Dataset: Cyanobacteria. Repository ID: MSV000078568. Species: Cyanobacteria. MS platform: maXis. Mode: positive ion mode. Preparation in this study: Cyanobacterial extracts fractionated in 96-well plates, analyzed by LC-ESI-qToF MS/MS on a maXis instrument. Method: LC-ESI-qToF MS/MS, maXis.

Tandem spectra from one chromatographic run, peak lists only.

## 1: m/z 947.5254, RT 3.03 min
(58.9175 2.8), (183.1162 3.0), (193.8444 3.0), (241.7379 3.0), (357.1705 2.5), (357.2155 2.6), (360.2122 2.6), (367.1802 2.7), (396.1933 2.7), (427.4852 2.6), (434.6540 2.8), (438.1920 3.0), (438.2723 3.3), (453.3073 4.6), (455.2559 3.2), (456.2856 8.7), (457.2924 4.1), (460.2570 2.5), (470.3469 3.0), (472.3225 4.8), (478.2668 94.2), (479.2706 37.7), (480.2744 14.9), (484.2943 4.4), (488.3125 4.1), (489.3121 3.3), (490.2971 7.9), (492.2823 100.0), (493.2858 33.2), (494.2971 16.4), (495.3050 2.6), (496.2605 2.6), (541.2896 2.9), (563.2933 2.8), (714.4288 2.9), (910.4382 2.6)

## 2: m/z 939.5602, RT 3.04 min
(160.0811 8.5), (208.0636 8.7), (258.1530 10.0), (298.1769 11.6), (313.1745 8.3), (314.1825 10.0), (332.1727 9.3), (340.2516 9.0), (341.1726 11.3), (357.2129 41.8), (358.2253 8.8), (360.0611 8.5), (424.2900 11.4), (437.3001 30.6), (438.2974 12.6), (453.2918 12.4), (454.3058 11.3), (456.2862 10.9), (468.3201 70.1), (469.3174 33.7), (470.3004 100.0), (471.3069 31.4), (472.3182 28.4), (473.3172 13.4), (478.2653 27.8), (484.3165 12.7), (488.3150 18.1), (492.2806 28.9), (493.2858 15.0), (494.3008 9.6), (508.2838 10.5), (510.2966 11.6), (511.2924 12.7), (610.2421 9.0), (613.2742 8.8), (936.4080 8.8)

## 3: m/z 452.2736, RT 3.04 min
(188.0710 17.7), (200.0722 15.5), (202.0717 9.9), (203.0803 11.8), (210.1168 12.0), (213.1009 10.3), (214.0911 10.9), (227.0897 11.3), (227.1166 10.6), (228.1026 15.6), (229.1013 12.1), (230.1176 12.3), (238.1270 12.6), (239.1158 10.9), (255.1144 10.1), (257.1256 14.5), (268.1291 10.1), (270.1362 16.2), (270.1850 10.4), (296.1700 15.4), (298.1799 76.1), (308.1794 11.1), (311.2086 11.2), (316.1635 10.3), (321.1988 18.2), (322.1770 19.1), (327.2003 12.0), (339.2093 66.4), (349.2229 10.1), (357.2171 53.1), (367.2016 11.1), (410.2851 15.4), (420.2636 15.4), (426.2748 11.1), (437.2870 11.3), (438.2749 100.0)

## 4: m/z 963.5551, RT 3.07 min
(162.0562 4.6), (203.0931 4.6), (290.1210 3.3), (347.1731 3.0), (357.1603 4.6), (363.6651 3.8), (369.1692 3.0), (388.2144 3.8), (401.2061 3.7), (458.2901 3.0), (472.3068 3.3), (473.2908 3.1), (475.2150 3.3), (478.2733 6.6), (483.1944 3.6), (488.3322 4.4), (489.9651 3.7), (490.3040 13.9), (491.3060 12.7), (492.2831 100.0), (492.7178 3.3), (493.2871 22.1), (494.1918 3.4), (494.2986 84.2), (495.3017 16.4), (496.3219 5.8), (498.3351 3.4), (500.2929 3.2), (503.3143 3.9), (508.2718 3.1), (510.2858 3.8), (524.2711 4.9), (533.1805 3.2), (561.2784 3.5), (623.2303 3.3), (961.5961 4.9)

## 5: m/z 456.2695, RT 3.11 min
(95.9692 17.1), (184.1140 18.2), (188.0702 17.4), (200.0684 53.5), (214.1192 16.8), (216.1046 19.8), (218.0821 30.2), (227.0889 18.5), (235.1061 24.1), (237.1018 22.2), (241.1031 19.8), (241.1473 17.7), (242.1163 31.6), (256.1369 20.6), (257.1292 28.6), (261.1160 17.7), (268.1247 19.5), (270.1805 21.1), (296.1630 30.2), (298.1809 55.1), (299.1800 27.3), (309.1885 24.6), (311.2137 28.9), (334.1766 68.4), (339.2080 31.6), (357.2138 62.3), (359.2373 46.0), (369.2523 17.1), (412.2621 16.8), (438.2753 73.3), (439.2033 18.7), (439.2746 40.4), (440.2930 58.8), (454.2682 29.1), (454.3069 100.0), (454.3902 21.1)

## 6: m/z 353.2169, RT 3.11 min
(107.0810 16.3), (109.0642 15.3), (127.1156 16.0), (131.0817 15.6), (146.1033 15.3), (149.0528 16.6), (152.0048 15.3), (158.0981 16.0), (160.1295 18.2), (169.1058 19.2), (170.0751 19.2), (171.1252 17.9), (173.0493 16.0), (175.1342 15.6), (179.1283 16.3), (198.0453 15.0), (209.1674 16.0), (212.1483 16.9), (219.1267 15.3), (229.0826 21.2), (231.0628 15.3), (255.1021 17.6), (269.0314 16.0), (273.0679 15.6), (273.1501 25.4), (274.1476 15.6), (278.1712 16.6), (284.1354 16.6), (290.0939 17.6), (295.1287 15.6), (303.1649 17.3), (309.1795 16.9), (337.1970 25.7), (351.1659 18.2), (351.2137 100.0), (351.2525 15.6)

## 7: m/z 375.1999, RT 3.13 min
(105.0919 32.1), (109.0372 22.2), (154.0842 22.2), (161.1077 23.6), (162.1425 24.1), (177.1033 24.5), (188.1324 21.2), (203.1056 35.9), (207.0860 21.2), (207.1433 23.6), (214.1095 21.2), (217.1252 23.1), (223.1041 25.5), (229.8092 21.2), (243.1480 24.5), (244.2043 24.5), (246.1393 22.2), (257.1981 24.5), (263.1071 29.2), (263.1225 24.1), (283.1737 24.5), (286.1904 21.2), (287.1269 21.2), (287.1931 22.2), (304.1960 21.7), (309.3512 21.2), (319.0873 21.2), (331.1255 23.6), (337.1850 28.3), (341.2253 23.1), (344.1394 27.8), (345.1406 26.9), (345.1739 21.2), (359.2090 23.6), (368.7533 23.1), (373.2147 100.0)

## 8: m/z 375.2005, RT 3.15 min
(109.0663 78.7), (109.0986 62.9), (139.0768 100.0), (146.0841 53.7), (150.1458 53.7), (153.1247 50.0), (159.1910 57.4), (161.1328 50.0), (167.1087 50.9), (172.1264 51.8), (185.0523 49.0), (232.0986 58.3), (247.1081 50.9), (262.1147 51.8), (263.0992 50.9), (264.1024 54.6), (276.2474 50.0), (279.1858 70.3), (289.7957 55.6), (293.2119 52.8), (299.1527 54.6), (305.1685 50.0), (312.1857 53.7), (317.8761 50.9), (321.1488 71.2), (333.1601 50.0), (346.1394 51.8), (346.2007 62.9), (346.6802 61.1), (357.2136 53.7), (359.2266 52.8), (369.2960 53.7), (373.1193 63.9), (373.1676 100.0), (373.2078 80.5), (373.2816 62.9)

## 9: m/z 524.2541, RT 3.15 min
(139.1073 13.8), (155.1096 14.1), (165.0953 13.1), (246.1705 19.5), (293.0947 14.1), (301.9231 14.3), (309.1226 27.2), (310.1309 16.0), (331.1870 13.6), (343.1197 16.3), (343.1837 15.1), (366.1801 25.9), (379.1568 15.1), (392.1721 17.0), (393.2326 13.3), (394.1754 20.0), (396.1845 16.3), (407.2238 14.1), (409.1933 42.2), (436.2266 21.7), (437.2234 20.0), (445.1664 17.5), (448.2178 16.3), (466.2308 23.2), (474.2437 34.6), (486.2768 21.5), (492.2475 100.0), (493.2600 18.5), (494.2593 16.3), (506.2594 24.2), (507.2616 23.9), (508.2952 17.5), (521.2462 23.0), (522.2415 21.5), (522.2731 23.2), (522.3177 22.5)

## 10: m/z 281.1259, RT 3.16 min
(50.9841 34.4), (95.0512 36.6), (109.0642 71.8), (113.0565 39.7), (119.0860 34.4), (125.0954 33.6), (127.0759 64.1), (139.0604 35.9), (146.0745 46.6), (147.0757 37.4), (155.1071 35.9), (162.9823 40.5), (166.0838 33.6), (172.0962 35.1), (177.0915 69.5), (179.1097 54.2), (185.1052 35.1), (185.8626 35.1), (191.1139 37.4), (196.1076 34.4), (199.1195 37.4), (204.0841 47.3), (211.1194 42.7), (212.0816 37.4), (223.0917 76.3), (223.1350 37.4), (245.1563 42.0), (250.1771 71.8), (251.1413 38.2), (267.0732 38.2), (271.1311 40.5), (277.0120 36.6), (279.0893 35.9), (279.1259 34.4), (279.1610 63.4), (279.1905 100.0)

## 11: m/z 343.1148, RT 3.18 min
(85.9992 43.3), (109.0995 58.0), (114.0528 39.5), (134.0927 48.4), (138.0507 49.7), (159.0856 45.2), (189.0943 48.4), (193.0833 37.6), (208.0940 46.5), (230.1592 37.6), (240.2306 43.3), (263.1226 100.0), (282.1330 58.6), (285.1797 42.1), (286.1483 50.3), (286.9569 54.1), (287.1709 48.4), (291.2000 71.3), (298.1209 47.8), (302.1375 56.1), (303.1576 48.4), (307.2112 57.3), (309.2053 68.2), (321.1467 45.9), (325.1819 38.2), (325.2237 51.0), (330.1664 35.7), (330.2380 48.4), (341.1530 51.0), (341.2066 39.5)

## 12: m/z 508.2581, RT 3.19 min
(161.1177 33.1), (168.9790 36.2), (193.0833 30.0), (200.0529 28.1), (205.0119 30.6), (211.1292 36.9), (223.1129 30.0), (285.1259 36.2), (295.0843 28.1), (295.1732 38.1), (304.1484 30.6), (329.2702 33.1), (330.1917 29.4), (334.1888 38.7), (346.6690 35.6), (353.1613 32.5), (362.1903 32.5), (372.1583 36.9), (381.1845 38.1), (384.1666 35.0), (390.1931 33.1), (393.1707 38.7), (395.1948 42.5), (409.2020 33.7), (425.2704 33.7), (433.1304 28.7), (435.2476 28.7), (472.1960 29.4), (476.3610 28.7), (488.2904 35.0), (489.3068 38.7), (494.3138 33.1), (505.2538 38.7), (505.3355 69.4), (506.2599 60.6), (506.3091 100.0)

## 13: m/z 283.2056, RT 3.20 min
(122.0857 13.2), (127.0739 25.1), (149.0926 17.2), (156.0739 13.0), (157.0752 16.7), (158.1106 11.7), (160.9781 12.5), (166.0966 12.8), (168.0742 12.1), (171.0907 49.8), (173.1164 12.5), (177.0011 11.7), (182.0798 18.6), (185.1076 14.9), (186.1301 17.4), (193.1358 11.7), (196.1148 29.9), (197.1109 19.7), (200.1495 11.7), (211.1225 17.4), (213.1380 26.8), (219.1031 11.7), (221.1108 16.9), (222.9672 12.8), (223.1347 16.7), (225.1398 32.0), (231.1324 17.4), (239.0535 11.9), (244.1047 11.7), (247.1768 11.9), (264.1671 15.9), (272.1347 11.9), (279.1258 11.7), (281.1359 59.2), (281.1711 15.5), (281.2006 100.0)

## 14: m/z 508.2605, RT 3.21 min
(46.0060 32.5), (111.0832 29.5), (155.1046 36.2), (162.0967 41.0), (164.0740 29.5), (202.0677 31.3), (237.1036 31.9), (255.1021 37.4), (258.0316 33.7), (259.0972 30.1), (280.1075 33.2), (306.1391 31.9), (308.1655 28.9), (319.1440 33.7), (324.1551 30.7), (352.1512 41.0), (356.1646 37.4), (364.2156 33.7), (371.2796 32.5), (372.1698 33.7), (378.1750 34.4), (393.1926 34.9), (417.3458 30.7), (418.2570 30.1), (427.8639 38.6), (431.0932 31.9), (442.3134 29.5), (448.2166 30.7), (449.1155 30.7), (455.6934 35.6), (464.2467 38.6), (469.6825 28.9), (492.2673 33.7), (494.2828 30.7), (506.2559 100.0), (506.3164 81.4)

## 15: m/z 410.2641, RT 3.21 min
(123.0868 22.1), (150.1043 21.6), (153.0054 27.7), (198.0173 25.4), (217.0840 21.6), (222.1092 22.1), (226.1462 26.3), (238.0883 25.4), (238.1245 24.4), (245.0663 32.4), (252.9136 23.9), (254.1431 23.0), (255.0851 28.2), (257.9964 25.8), (258.1754 25.8), (275.2163 26.8), (276.2076 23.0), (288.1752 31.0), (297.1836 33.8), (309.1655 23.5), (310.2040 23.9), (312.1690 100.0), (313.1659 33.3), (323.2278 22.1), (340.1745 21.6), (344.1207 21.6), (349.1709 21.6), (352.2390 54.0), (370.2484 31.9), (374.2035 21.6), (383.1723 30.0), (389.2137 40.8), (400.8275 27.2), (407.1736 39.0), (407.2423 33.8), (407.2505 36.2)

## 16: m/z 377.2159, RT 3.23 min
(105.0817 28.1), (121.0990 26.0), (135.1179 29.7), (138.0578 26.0), (152.1054 33.8), (159.0864 27.6), (175.0052 26.0), (182.0702 22.9), (185.0252 23.4), (185.1281 27.1), (191.0974 24.0), (201.0872 29.7), (205.0900 25.0), (213.0885 26.0), (219.0943 23.4), (223.0727 24.5), (231.0840 23.4), (232.0956 24.0), (243.0672 24.0), (248.1603 26.6), (251.0922 23.4), (259.1421 26.0), (261.1482 28.6), (262.1037 33.8), (263.1912 25.0), (284.0852 23.4), (285.1327 22.9), (289.0340 29.2), (334.1488 23.4), (341.1332 35.9), (349.1224 25.0), (358.2283 39.1), (359.2176 42.2), (361.1723 24.0), (375.1508 100.0), (375.2108 53.6)

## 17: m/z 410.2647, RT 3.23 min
(147.0792 13.3), (166.0628 20.2), (179.0857 12.6), (184.0493 13.3), (193.0141 13.9), (197.1027 12.3), (199.1335 16.8), (210.0375 14.4), (213.0405 12.8), (219.0825 14.9), (227.0840 16.2), (237.0761 24.3), (237.1343 15.7), (241.0763 12.3), (243.1200 14.1), (249.2242 12.0), (257.1915 14.1), (270.1633 21.2), (312.1700 100.0), (313.1704 17.3), (317.1917 14.1), (320.1723 16.2), (326.1867 26.7), (327.1937 14.4), (335.1816 12.6), (336.1964 12.6), (343.1267 28.8), (344.1287 18.8), (352.2384 27.5), (356.7157 16.0), (367.2070 15.2), (367.2795 13.6), (370.2468 47.1), (382.2460 12.0), (407.2510 14.7), (408.2665 15.7)

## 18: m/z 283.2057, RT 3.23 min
(111.0790 34.0), (114.0562 41.1), (127.0820 34.0), (143.0762 33.3), (145.0325 39.7), (151.0054 36.9), (155.0377 34.0), (158.0931 39.0), (159.1157 34.0), (161.0444 36.2), (162.9721 37.6), (171.0897 56.7), (173.1017 64.5), (182.0819 39.7), (182.9171 36.2), (185.1033 33.3), (191.0582 33.3), (197.0272 36.9), (198.1285 58.9), (204.9578 34.0), (205.0718 39.0), (205.1233 100.0), (205.2058 37.6), (210.0808 40.4), (210.1117 33.3), (211.0685 33.3), (213.1404 38.3), (218.0939 35.5), (221.1168 36.9), (231.0750 37.6), (237.1190 67.4), (264.1251 38.3), (267.1968 34.8), (281.1370 95.8), (281.1696 88.0), (281.2979 36.2)

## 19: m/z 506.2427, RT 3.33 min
(113.0786 48.5), (229.1341 39.5), (237.0977 39.5), (247.1803 44.8), (262.1077 39.5), (267.8937 38.1), (268.0370 41.8), (268.1674 44.0), (287.1595 61.2), (290.1451 40.3), (307.1815 39.5), (313.2010 36.6), (328.1700 37.3), (329.2222 47.0), (351.1935 38.8), (373.1960 47.0), (392.1935 56.0), (393.1933 54.5), (405.2827 39.5), (408.1534 40.3), (427.0826 42.6), (429.0837 46.3), (430.2223 38.8), (434.2322 36.6), (442.4478 37.3), (458.2953 44.0), (461.2574 36.6), (472.3263 40.3), (476.2536 54.5), (485.2876 50.0), (487.2528 45.5), (488.2552 63.4), (503.2076 100.0), (503.2739 60.5), (503.3051 50.8), (504.3044 73.9)

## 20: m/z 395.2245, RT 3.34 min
(128.0644 70.7), (131.0704 34.7), (135.1180 32.0), (161.1305 37.3), (165.8865 36.0), (177.1284 36.0), (189.0973 34.7), (200.0728 35.3), (213.1729 42.7), (217.1312 32.0), (223.1419 57.3), (233.0518 40.0), (249.0988 34.0), (250.1238 34.0), (251.0914 38.0), (252.0973 37.3), (253.1418 32.7), (253.1830 34.7), (268.0468 32.0), (285.1094 34.7), (291.1357 34.0), (317.1920 42.0), (318.1248 40.7), (320.1477 35.3), (328.1592 34.0), (335.2268 34.0), (370.2475 47.3), (373.6851 40.7), (373.7921 42.0), (374.2193 32.0), (374.6930 32.0), (376.2127 73.3), (377.2169 52.0), (392.2021 48.0), (393.1860 43.3), (393.2286 100.0)

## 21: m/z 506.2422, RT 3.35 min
(156.0877 37.5), (190.0808 34.7), (190.1659 54.2), (193.1358 36.1), (195.0878 34.7), (198.0874 39.6), (211.1234 34.0), (213.0925 40.3), (218.1028 41.7), (249.0986 40.3), (250.0953 53.4), (255.1467 34.0), (270.1738 34.0), (273.1250 35.4), (279.0661 41.7), (295.0570 36.1), (299.2147 36.8), (327.2357 50.7), (328.2115 51.4), (344.2500 36.1), (382.2189 47.2), (386.2212 36.1), (389.1836 53.4), (395.7162 34.7), (416.2206 36.1), (423.1744 34.7), (448.2052 38.9), (456.3396 45.1), (458.3143 36.8), (462.4862 41.0), (476.2489 100.0), (486.2913 34.0), (490.2704 46.5), (503.2455 51.4), (504.2412 67.3), (504.3111 55.6)

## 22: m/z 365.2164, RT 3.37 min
(54.9212 12.5), (113.0605 14.2), (121.0640 24.1), (129.0527 13.4), (149.0992 22.4), (151.0752 16.9), (159.0782 12.5), (161.0648 15.4), (165.0929 16.3), (169.1017 14.8), (175.1138 13.4), (193.0849 14.5), (207.1692 12.5), (215.1358 13.1), (223.1250 12.5), (225.0823 15.4), (231.1387 14.8), (243.0768 17.4), (247.0927 13.1), (271.1669 25.6), (279.1993 13.1), (285.1867 13.1), (288.8719 12.8), (289.1710 13.1), (298.1178 13.4), (305.2522 13.7), (307.1863 12.5), (322.3699 18.3), (327.1542 14.5), (331.1909 14.0), (338.2213 12.8), (340.2153 13.7), (348.0937 13.7), (349.1787 15.4), (361.0932 13.7), (363.2158 100.0)

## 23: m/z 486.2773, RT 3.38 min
(213.1068 26.0), (216.1177 27.3), (222.1130 27.3), (223.1213 33.1), (227.1216 26.4), (254.1368 24.2), (263.0992 38.4), (267.1493 32.2), (268.1465 29.1), (269.1670 30.9), (271.1783 27.6), (281.1064 48.2), (283.1787 26.0), (311.2127 30.0), (325.2153 24.7), (328.1977 26.4), (351.2412 29.8), (366.2180 28.4), (370.2133 28.4), (371.2286 26.0), (373.6830 30.0), (379.2365 75.8), (380.2360 29.5), (407.2308 58.7), (408.2363 31.3), (424.2627 24.2), (425.2404 34.2), (434.2828 25.8), (440.2896 80.0), (441.2869 30.7), (452.2909 27.8), (458.3019 100.0), (460.3129 44.7), (468.2856 61.1), (469.2912 24.7), (484.2784 29.1)

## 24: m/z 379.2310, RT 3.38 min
(109.0996 53.8), (111.0812 44.2), (133.1015 43.3), (150.0533 47.1), (150.1045 42.3), (154.9969 48.1), (156.0978 40.4), (158.1533 41.3), (169.1060 53.8), (184.0953 44.2), (189.1328 49.0), (196.1345 53.8), (205.0615 49.0), (207.0260 40.4), (208.1270 40.4), (215.1417 51.9), (216.1060 47.1), (217.0784 42.3), (217.1283 62.5), (238.1561 46.2), (281.1413 47.1), (285.2169 44.2), (289.1400 44.2), (299.1653 42.3), (301.1216 63.4), (321.0599 45.2), (321.1955 44.2), (322.1092 52.9), (335.2217 47.1), (338.1729 67.3), (339.1858 54.8), (340.1675 52.9), (342.1856 53.8), (347.1475 41.3), (377.1972 71.1), (377.2285 100.0)

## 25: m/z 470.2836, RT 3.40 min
(131.1162 4.6), (173.0835 3.3), (204.0660 3.2), (215.1194 3.7), (216.0651 3.3), (227.1196 5.3), (229.1360 5.6), (241.1338 3.1), (243.1131 3.3), (247.1308 100.0), (248.1336 7.5), (255.1150 4.0), (267.1451 5.3), (284.1307 3.1), (311.2116 10.4), (339.2059 4.2), (340.1907 13.2), (351.2434 5.3), (357.2189 3.6), (365.2590 21.8), (366.2623 7.0), (369.2420 3.7), (370.2649 3.5), (381.2530 3.8), (424.2939 3.6), (427.2538 3.3), (436.2586 3.3), (437.2528 3.2), (437.3107 3.4), (440.2884 3.7), (442.3067 18.7), (443.3074 4.0), (452.2887 3.9), (454.2706 14.5), (455.2740 3.6), (468.2794 4.2)

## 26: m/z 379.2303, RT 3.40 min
(113.0659 25.9), (114.0520 20.5), (139.0723 22.6), (168.0388 20.5), (176.0732 20.5), (180.9818 21.3), (201.1456 20.5), (213.1338 20.9), (217.0784 21.8), (235.1223 23.0), (235.1478 19.7), (237.1369 19.2), (237.1682 19.2), (243.1792 20.1), (250.1459 23.4), (259.1071 19.2), (259.1712 22.2), (261.1324 30.6), (263.0941 33.0), (263.1615 38.9), (279.0896 20.9), (282.1968 22.2), (292.0431 19.2), (293.3505 23.0), (301.2089 20.1), (303.1714 46.9), (304.2273 20.1), (313.1784 20.1), (330.3657 25.9), (333.2221 20.5), (338.6744 24.3), (346.2027 25.5), (350.6865 23.4), (358.1458 23.0), (377.1947 100.0), (377.2318 67.3)

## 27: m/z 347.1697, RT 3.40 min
(109.1038 23.7), (132.0909 24.9), (137.0612 18.3), (156.1028 20.2), (161.1355 22.9), (165.0903 19.1), (169.0982 26.8), (175.1449 24.1), (183.1407 21.4), (184.1245 19.4), (190.1276 18.3), (191.1175 18.7), (195.1158 18.7), (199.1430 19.8), (211.1496 19.1), (213.1003 22.6), (219.1387 20.2), (228.0749 21.4), (240.1535 18.7), (247.1287 45.1), (248.1390 21.0), (250.1836 19.4), (262.2012 20.6), (263.0909 33.1), (267.0930 19.1), (269.1095 100.0), (269.1721 23.7), (282.1065 21.8), (299.1105 32.3), (301.0975 20.2), (304.1649 28.0), (313.1361 22.6), (337.7055 21.0), (345.0927 19.1), (345.1775 22.9), (345.2397 95.3)

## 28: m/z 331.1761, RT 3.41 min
(107.0947 64.6), (109.1008 62.2), (125.0599 54.9), (128.0621 54.9), (139.1122 54.9), (143.0074 81.7), (147.0785 68.3), (149.0603 56.1), (171.0838 56.1), (171.1176 63.4), (173.1359 91.5), (178.0487 68.3), (186.1043 53.7), (186.1396 63.4), (189.0863 69.5), (189.1219 53.7), (206.0936 53.7), (219.1328 59.8), (220.0608 63.4), (242.1871 63.4), (245.1538 64.6), (249.1432 56.1), (251.1257 87.8), (252.0948 73.2), (253.1447 90.3), (254.1402 59.8), (267.0930 56.1), (276.1550 58.5), (277.1812 57.3), (289.1797 59.8), (297.1977 58.5), (313.1632 57.3), (314.1840 86.6), (315.1502 67.1), (315.1961 63.4), (329.1657 100.0)

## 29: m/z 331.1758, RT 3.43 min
(134.9606 53.5), (137.0960 40.6), (150.0604 43.6), (156.0529 53.5), (156.1100 45.5), (157.0996 68.3), (161.1000 40.6), (162.0435 49.5), (163.0737 42.6), (164.0714 53.5), (166.0709 41.6), (171.1148 62.4), (189.9985 49.5), (199.0548 50.5), (199.1138 48.5), (204.0983 50.5), (205.1288 52.5), (207.1453 48.5), (219.1065 52.5), (229.1218 47.5), (234.0339 40.6), (235.0941 45.5), (237.1618 93.0), (251.1191 46.5), (253.1454 91.1), (259.1068 43.6), (263.0853 79.2), (270.1197 40.6), (271.1704 40.6), (271.2228 50.5), (281.1143 46.5), (293.2070 41.6), (302.1409 48.5), (313.1942 100.0), (314.1876 49.5), (329.1711 67.3)

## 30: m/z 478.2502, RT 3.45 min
(114.0563 42.3), (132.0359 41.4), (139.0769 57.7), (169.0697 45.9), (171.0785 40.5), (185.0686 39.6), (197.1140 38.7), (213.0922 40.5), (214.1474 41.4), (215.1212 73.9), (244.0799 38.7), (253.1397 97.3), (254.1465 42.3), (258.0765 39.6), (261.1935 38.7), (263.0936 43.3), (267.1580 82.9), (280.1544 39.6), (282.1265 42.3), (319.1834 76.6), (322.1555 41.4), (325.1630 39.6), (354.2208 44.1), (365.1965 40.5), (367.1943 48.7), (374.2308 41.4), (378.2957 39.6), (381.2276 40.5), (388.1505 45.9), (392.2521 40.5), (418.2449 59.4), (447.2201 45.9), (467.2621 41.4), (475.3305 39.6), (476.2429 70.2), (476.2877 100.0)

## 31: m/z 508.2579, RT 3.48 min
(190.1039 11.4), (231.0661 10.3), (240.0887 12.0), (245.0915 10.0), (249.0974 19.4), (260.1011 9.8), (309.1448 10.0), (329.2521 17.0), (331.1800 10.0), (332.1622 12.9), (353.6892 12.4), (356.1562 10.5), (360.1673 12.2), (362.1945 10.9), (370.2148 9.8), (376.1600 13.5), (378.1802 11.4), (380.1482 10.0), (391.1808 15.7), (393.2004 18.8), (403.1541 10.3), (432.1976 17.7), (442.3264 10.7), (444.2496 10.0), (448.2293 14.0), (449.2130 10.0), (474.2380 10.3), (475.1591 10.0), (481.1557 10.9), (489.2699 11.4), (490.2719 33.2), (494.3055 12.7), (498.4911 11.1), (505.2720 15.5), (505.3094 14.4), (506.2635 100.0)

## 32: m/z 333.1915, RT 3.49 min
(79.8903 3.5), (113.0595 3.2), (114.0265 3.3), (125.0976 3.1), (133.9753 3.4), (143.0834 3.6), (143.1429 3.6), (146.0721 3.4), (159.0831 3.8), (162.0411 3.9), (176.0018 3.8), (177.0833 3.6), (179.9632 3.1), (183.1163 3.2), (189.1683 3.1), (205.1204 3.5), (209.0668 3.5), (214.1240 3.1), (218.1206 3.2), (221.1228 3.1), (239.1398 3.3), (241.1151 4.9), (242.1239 7.6), (253.0688 4.5), (253.1390 23.8), (254.1480 7.0), (278.1991 3.3), (285.1177 3.2), (292.1245 3.3), (294.1440 3.2), (295.0912 3.5), (298.0180 3.2), (317.2059 4.6), (322.0161 3.2), (326.1505 3.6), (331.1884 100.0)

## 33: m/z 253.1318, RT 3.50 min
(127.1067 65.6), (143.0358 95.5), (144.0874 61.2), (145.0253 74.6), (147.0503 62.7), (151.0421 59.7), (153.0199 74.6), (163.1119 77.6), (167.0727 77.6), (171.0993 62.7), (177.0550 55.2), (179.0059 73.2), (186.1449 55.2), (190.0781 77.6), (192.0670 100.0), (192.0979 77.6), (197.1279 67.2), (203.0818 62.7), (205.0177 64.2), (207.1375 64.2), (209.0725 79.1), (209.1531 64.2), (211.1379 67.2), (222.0945 89.5), (225.0404 55.2), (227.0630 74.6), (233.1550 62.7), (236.0660 58.2), (237.1098 67.2), (240.2490 62.7), (245.0446 65.6), (248.0475 58.2), (249.0798 59.7), (251.0925 58.2), (251.1326 76.1)

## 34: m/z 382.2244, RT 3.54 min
(81.9132 9.9), (109.1039 13.7), (141.0674 10.4), (147.1206 11.2), (148.0726 29.5), (149.0862 20.5), (151.0057 12.6), (151.1158 15.2), (156.0656 10.1), (157.0592 12.3), (176.1063 18.1), (177.1199 11.2), (193.1500 11.0), (203.0765 15.2), (210.0524 10.1), (220.1270 9.9), (233.1007 9.9), (233.1949 10.8), (254.0834 14.5), (259.1843 9.9), (260.1986 20.9), (282.1770 10.4), (287.1700 19.4), (288.2312 17.8), (293.1668 10.1), (304.2242 20.0), (305.1766 20.7), (307.1883 10.1), (318.2406 100.0), (319.2493 30.4), (332.2097 10.4), (354.2700 10.6), (367.2195 10.4), (377.1861 14.1), (379.2480 22.9), (380.2493 24.7)

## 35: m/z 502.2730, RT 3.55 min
(161.0818 21.4), (189.0619 20.5), (189.1025 35.9), (201.1005 23.6), (226.1348 27.1), (230.1425 22.8), (243.1524 21.4), (244.1564 27.1), (267.1162 32.2), (269.1049 25.6), (282.1570 21.4), (285.1612 24.2), (288.0998 74.4), (311.2038 27.1), (327.2458 100.0), (331.1574 21.7), (332.1638 27.9), (342.1382 20.5), (344.2002 26.5), (353.1761 21.7), (359.2119 30.2), (371.1972 31.9), (386.2080 55.9), (387.2185 35.3), (398.2133 21.1), (432.2632 21.4), (456.2825 20.5), (466.2704 25.6), (468.2875 21.7), (469.2961 22.5), (474.2979 32.8), (475.2984 24.8), (484.2870 34.8), (485.2824 21.9), (486.2962 26.5), (500.2805 37.6)

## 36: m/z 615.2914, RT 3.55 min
(121.1014 29.1), (137.0637 30.4), (208.0583 30.4), (216.0419 36.1), (217.1021 26.6), (223.1074 28.5), (230.0872 26.6), (233.1576 36.7), (260.8305 31.0), (267.1615 29.8), (275.9933 38.0), (278.1631 27.8), (288.1184 31.0), (293.1702 39.9), (301.2083 32.3), (307.1888 61.4), (309.2035 29.1), (310.2028 29.8), (319.2229 36.7), (321.1683 100.0), (330.1852 27.2), (337.1465 27.2), (347.1813 31.0), (352.2053 28.5), (393.1922 34.2), (394.1903 26.6), (421.1731 33.6), (461.2724 27.8), (463.7848 28.5), (478.9500 28.5), (481.2672 27.2), (506.6964 32.9), (539.2648 35.4), (554.2619 36.7), (571.2529 29.1), (583.2853 27.2)

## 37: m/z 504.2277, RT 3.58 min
(117.0579 18.5), (158.0659 17.6), (163.0868 17.3), (201.1005 31.9), (209.0902 30.1), (218.1150 17.3), (231.1450 17.6), (243.1515 20.0), (262.1048 17.6), (285.1983 21.8), (297.1603 19.1), (325.2230 23.3), (327.2448 74.3), (344.1971 38.8), (349.1670 24.5), (352.1904 17.0), (359.2128 19.4), (365.2084 17.3), (367.1789 24.5), (371.1975 51.0), (385.2002 25.4), (386.2050 31.6), (387.2160 17.9), (415.2619 25.4), (427.1805 26.3), (445.1567 17.0), (448.2546 21.2), (468.2766 24.2), (469.2831 28.6), (474.2967 39.1), (475.2938 19.4), (484.2804 33.1), (485.2769 21.2), (486.2889 19.4), (490.2715 22.1), (502.2908 100.0)

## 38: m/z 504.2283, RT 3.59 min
(140.0737 15.3), (190.1077 15.9), (201.1021 19.2), (227.1160 22.3), (245.1595 19.6), (267.0938 15.5), (286.1519 13.2), (297.1548 14.0), (327.2450 28.3), (344.1969 15.1), (345.1972 15.7), (349.1674 26.0), (351.2044 13.8), (355.2442 19.8), (362.1939 43.7), (385.2110 14.9), (386.2068 39.0), (387.2134 13.8), (413.7071 14.6), (427.1902 30.9), (455.3028 20.6), (456.2838 24.1), (457.2923 31.8), (462.2649 23.9), (469.2903 15.3), (474.2933 98.1), (475.2975 25.4), (476.2472 15.9), (477.2631 15.3), (484.2748 35.1), (485.2791 15.1), (486.2928 23.5), (487.2998 14.2), (490.2615 19.2), (501.2878 15.7), (502.2902 100.0)

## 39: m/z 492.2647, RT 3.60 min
(143.1120 24.0), (203.1442 26.0), (207.1232 25.5), (238.0884 44.5), (248.0601 26.0), (256.1490 25.5), (263.1525 23.5), (272.1041 24.0), (288.1753 24.0), (294.1109 24.5), (312.1611 27.0), (343.2626 25.5), (352.1508 26.5), (360.2199 24.5), (362.1715 37.5), (364.1550 23.5), (376.2236 28.5), (392.2322 34.0), (393.7353 27.0), (407.1910 34.5), (421.7198 28.5), (427.2879 27.5), (446.6729 25.0), (450.2256 27.0), (450.2974 26.0), (450.7409 23.0), (453.7500 26.5), (454.7170 23.5), (461.2651 34.0), (463.2697 27.0), (464.2569 27.5), (473.2480 35.5), (474.2761 24.5), (475.2790 29.5), (490.2677 100.0), (490.3266 25.5)

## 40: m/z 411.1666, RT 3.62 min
(109.0984 24.7), (116.8575 29.8), (128.0824 25.8), (129.9722 24.7), (137.0565 24.7), (155.0502 26.3), (163.1170 35.9), (172.0560 26.3), (177.0913 24.2), (185.1038 28.8), (199.1113 24.2), (202.0961 25.8), (223.0862 25.3), (225.0843 26.3), (250.0922 24.2), (253.0678 31.8), (265.1891 29.3), (266.1204 26.3), (269.1610 41.4), (293.1970 25.3), (294.1792 23.7), (296.1828 28.3), (298.1726 28.3), (318.1353 28.8), (331.1857 86.4), (332.1656 24.7), (333.2047 55.6), (334.2084 29.3), (347.1362 35.4), (368.1764 25.3), (373.1842 26.8), (394.2364 34.9), (408.2381 51.5), (409.2098 52.5), (409.2525 100.0), (409.2977 23.7)
